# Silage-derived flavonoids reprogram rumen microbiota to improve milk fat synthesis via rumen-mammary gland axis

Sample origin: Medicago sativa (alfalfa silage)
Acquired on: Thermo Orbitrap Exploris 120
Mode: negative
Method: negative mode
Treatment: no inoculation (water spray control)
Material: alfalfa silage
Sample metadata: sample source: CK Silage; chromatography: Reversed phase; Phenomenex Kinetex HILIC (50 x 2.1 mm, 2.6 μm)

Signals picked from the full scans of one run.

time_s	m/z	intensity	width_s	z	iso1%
268	463.1964	1.2e6	6	-	-
268	419.2448	1.1e6	7	-	-
268	813.4607	1.1e6	4	1	54
268	331.1163	1.0e6	5	-	-
268	356.2059	4.1e6	3	1	22
268	1089.6684	3.8e6	4	1	68
268	133.0136	1.9e6	6	-	-
268	1059.6581	1.3e6	4	1	62
268	463.2316	5.8e6	6	1	31
268	339.2526	3.3e6	3	1	21
268	331.2468	2.8e6	3	-	-
268	625.4079	2.6e6	2	1	47
268	297.1512	2.4e6	15	-	-
268	767.4459	2.2e6	4	1	24
268	88.3844	1.8e6	2	-	-
268	171.1018	1.7e6	3	-	-
268	365.2321	1.4e6	6	-	-
268	433.2343	1.3e6	9	-	-
268	403.2463	1.3e6	2	-	-
268	623.2485	1.3e6	3	-	-
268	323.0218	1.2e6	6	-	-
268	428.3361	1.2e6	5	-	-
268	483.3306	1.1e6	4	-	-
268	409.1304	9.6e5	3	-	-
269	479.1936	5.3e6	12	1	22
269	372.2012	2.0e6	4	-	-
269	273.1846	1.7e6	3	-	-
269	247.2054	1.1e6	3	-	-
269	409.2695	1.0e6	4	-	-
269	619.4190	7.9e6	3	1	41
269	601.4085	2.8e6	3	1	38
269	897.4821	2.8e6	4	1	48
269	399.2374	1.2e6	3	-	-
269	267.1956	1.2e6	6	-	-
269	223.1328	1.1e6	4	-	-
270	1037.5278	5.2e6	6	1	57
270	405.2628	4.7e6	4	1	26
270	448.2375	3.4e6	5	2	43
270	357.2633	2.6e6	4	1	26
270	1105.6624	2.4e6	3	1	67
